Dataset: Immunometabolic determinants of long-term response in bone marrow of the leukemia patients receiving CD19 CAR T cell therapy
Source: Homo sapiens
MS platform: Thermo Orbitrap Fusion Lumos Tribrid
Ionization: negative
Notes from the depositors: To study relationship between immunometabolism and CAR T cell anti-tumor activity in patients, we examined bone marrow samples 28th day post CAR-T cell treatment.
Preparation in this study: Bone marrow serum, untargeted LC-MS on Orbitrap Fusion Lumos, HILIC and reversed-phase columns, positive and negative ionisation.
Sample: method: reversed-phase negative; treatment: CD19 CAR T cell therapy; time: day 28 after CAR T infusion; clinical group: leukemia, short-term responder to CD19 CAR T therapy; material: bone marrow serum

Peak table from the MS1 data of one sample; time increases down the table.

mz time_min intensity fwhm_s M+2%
496.7586 13.07 2.5e5 7 -
309.9051 13.07 2.5e5 4 -
288.8367 13.07 2.1e5 8 -
940.1138 13.08 8.2e5 7 62
334.8237 13.08 6.8e5 9 -
939.1159 13.08 5.1e5 8 -
732.1632 13.08 3.7e5 11 -
137.8924 13.08 2.9e5 11 -
364.8427 13.08 2.9e5 9 -
1089.0434 13.08 2.9e5 5 67
337.8615 13.08 2.8e5 15 -
345.8342 13.09 1.1e6 13 -
620.7449 13.09 6.5e5 4 -
621.7429 13.09 4.9e5 4 -
243.9091 13.09 3.3e5 14 -
790.1871 13.10 9.1e5 10 -
347.8300 13.10 6.7e5 13 -
470.8177 13.10 5.4e5 5 -
540.8012 13.10 4.6e5 4 -
279.8946 13.10 4.2e5 4 -
619.7469 13.10 3.5e5 4 -
539.8037 13.10 3.4e5 5 -
622.7416 13.10 3.3e5 3 -
977.5023 13.10 2.5e5 15 -
322.8870 13.11 1.3e6 6 -
324.8825 13.11 4.1e5 7 -
731.1641 13.11 2.7e5 12 -
139.9081 13.11 2.3e5 15 -
453.8434 13.11 2.0e5 3 -
390.8726 13.12 2.6e5 15 -
879.5955 13.12 2.4e5 11 -
537.0183 13.12 2.2e5 17 -
391.8719 13.12 2.2e5 11 -
773.2134 13.13 7.0e5 8 -
772.2145 13.13 6.0e5 8 -
146.9612 13.13 5.2e5 19 -
304.9142 13.13 3.8e5 8 -
1184.5942 13.13 3.1e5 8 -
355.0200 13.13 2.3e5 13 -
209.0041 13.13 2.3e5 32 -
861.1709 13.13 2.2e5 9 -
642.2569 13.14 8.8e5 10 -
583.2335 13.14 7.9e5 11 -
616.3626 13.14 4.4e5 10 -
352.8655 13.14 4.0e5 14 -
1139.5889 13.14 3.4e5 8 -
921.1432 13.14 3.0e5 6 -
1183.5941 13.14 2.3e5 8 -
757.2440 13.14 2.3e5 13 -
487.0213 13.14 2.1e5 12 -
670.2896 13.15 1.1e6 12 -
229.9160 13.15 2.7e5 15 -
382.8089 13.16 4.1e5 9 -
1138.5874 13.17 5.2e5 8 -
692.2588 13.17 4.1e5 11 -
860.1712 13.17 4.0e5 12 -
582.2354 13.17 3.9e5 9 -
878.5918 13.17 3.5e5 16 -
178.2988 13.17 3.4e5 11 -
859.1726 13.17 3.3e5 11 -
645.2588 13.17 2.8e5 11 -
770.5699 13.17 2.7e5 14 -
383.0143 13.17 2.5e5 15 -
540.4076 13.17 2.5e5 8 -
838.5966 13.17 2.3e5 15 -
273.0166 13.17 2.3e5 20 -
349.0117 13.17 2.2e5 19 -
788.1871 13.17 2.1e5 16 -
1165.6201 13.17 2.1e5 7 -
1137.5891 13.17 2.0e5 8 -
384.8056 13.17 2.0e5 8 -
563.0156 13.17 2.0e5 13 -
385.0105 13.17 2.0e5 13 -
469.0301 13.17 1.9e5 6 -
711.2427 13.18 8.8e5 11 17
481.2578 13.18 5.2e5 11 -
744.5537 13.18 3.5e5 11 -
256.2364 13.18 2.7e5 12 -
544.3421 13.18 2.0e5 11 -
710.2439 13.19 7.4e5 11 -
173.0455 13.19 5.0e5 18 -
584.3574 13.19 2.6e5 12 -
612.2616 13.20 9.4e5 12 -
742.5399 13.20 9.2e5 15 -
850.5605 13.20 7.3e5 14 -
800.5451 13.20 5.5e5 12 -
1297.8924 13.20 4.4e5 8 68
351.8674 13.20 4.2e5 12 -
671.2930 13.20 4.0e5 10 -
224.0619 13.20 3.9e5 45 -
232.9320 13.20 3.7e5 21 -
324.8707 13.20 3.2e5 12 -
812.5814 13.20 3.1e5 14 -
768.5537 13.20 3.0e5 18 -
654.3122 13.20 2.9e5 12 -
135.0825 13.20 2.7e5 12 -
1321.8917 13.20 2.3e5 9 88
816.5761 13.20 2.2e5 11 -
779.2303 13.20 2.1e5 6 -
353.8636 13.20 2.0e5 9 -
1092.5833 13.20 1.9e5 5 -
880.6053 13.20 1.9e5 15 -
776.5452 13.21 6.8e5 15 24
564.3309 13.21 6.4e5 13 -
569.3617 13.21 4.4e5 19 -
766.5398 13.21 4.3e5 15 -
590.3470 13.21 3.9e5 12 -
508.3405 13.21 3.9e5 12 -
189.9316 13.21 3.8e5 29 -
773.5820 13.21 3.0e5 12 -
483.3182 13.21 2.8e5 12 -
152.9969 13.21 2.4e5 20 -
464.3148 13.21 2.4e5 8 -
756.2468 13.21 2.2e5 9 -
802.1932 13.21 2.1e5 10 -
287.1136 13.21 2.1e5 13 -
311.1689 13.21 2.0e5 16 -
1025.6345 13.21 2.0e5 8 -
801.1942 13.21 2.0e5 7 -
187.9419 13.21 1.1e6 22 -
727.2649 13.21 8.2e5 9 -
681.2592 13.21 7.8e5 10 -
362.8754 13.21 7.5e5 23 -
457.2367 13.21 4.4e5 17 -
1103.6508 13.21 3.7e5 9 -
762.5082 13.21 3.0e5 16 -
323.8728 13.21 2.9e5 13 -
687.5455 13.22 2.6e5 15 -
540.3701 13.23 5.8e5 13 -
178.2948 13.23 5.3e5 9 -
676.3062 13.23 3.2e5 10 -
245.1030 13.23 2.5e5 17 -
749.2467 13.24 2.7e5 9 -
143.0714 13.24 2.2e5 17 -
288.6196 13.25 4.4e5 13 -
215.0924 13.25 2.8e5 20 -
280.9381 13.26 3.2e5 8 -
870.5474 13.26 2.6e5 12 -
630.3012 13.26 2.1e5 7 -
129.9363 13.27 9.4e5 14 -
231.0874 13.27 2.9e5 15 -
254.9391 13.27 2.2e5 7 -
229.9372 13.27 2.1e5 14 -
204.9565 13.28 1.2e6 12 -
173.9262 13.28 6.3e5 15 -
178.9574 13.28 4.6e5 8 -
299.9193 13.28 3.0e5 23 -
157.9313 13.28 2.2e5 19 -
1061.6789 13.29 1.1e6 8 23
715.2771 13.29 4.9e5 9 -
158.9512 13.29 3.3e5 12 -
242.9435 13.29 2.1e5 19 -
552.3308 13.29 2.0e5 9 -
203.9367 13.30 3.8e5 27 -
1087.6942 13.30 2.9e5 9 -
256.9551 13.32 8.0e5 17 -
557.3212 13.32 3.2e5 21 -
232.9517 13.32 3.1e5 11 -
669.2708 13.32 2.2e5 9 -
161.0456 13.32 2.2e5 106 -
634.3345 13.33 9.8e5 10 -
714.2780 13.33 4.8e5 11 -
184.9504 13.33 4.4e5 14 -
638.2775 13.33 3.5e5 28 -
145.9417 13.33 3.1e5 27 -
696.3048 13.33 2.3e5 11 -
289.8856 13.33 2.1e5 16 -
619.2896 13.34 1.0e6 14 11
281.2484 13.34 3.8e5 13 -
641.2592 13.34 2.2e5 11 -
1088.6975 13.34 2.0e5 9 -
556.3178 13.36 6.1e5 13 -
711.2698 13.37 9.2e5 11 -
685.2546 13.37 8.2e5 16 -
686.2602 13.37 7.8e5 13 -
712.2758 13.37 7.8e5 12 -
640.2562 13.37 7.1e5 14 -
666.2720 13.37 6.4e5 12 -
580.2345 13.37 3.0e5 12 -
335.8911 13.37 2.7e5 16 -
708.2434 13.37 2.3e5 15 -
558.3159 13.37 2.2e5 12 -
651.2487 13.37 1.9e5 12 -
310.8550 13.38 3.2e5 20 -
625.2325 13.38 2.3e5 14 -
734.2594 13.38 2.2e5 10 -
606.2507 13.38 1.9e5 12 -
713.2792 13.40 2.7e5 11 -
136.9836 13.40 2.3e5 20 -
338.8593 13.41 9.5e5 16 -
339.8571 13.41 8.1e5 14 -
667.2754 13.41 2.3e5 12 -
183.9132 13.41 1.9e5 19 -
128.9749 13.42 7.8e5 19 -
329.8283 13.42 3.0e5 12 -
110.9844 13.42 2.0e5 18 -
187.9288 13.43 2.6e5 16 -
484.7899 13.43 2.0e5 14 -
472.8339 13.43 1.9e5 12 -
178.9778 13.44 7.9e5 20 -
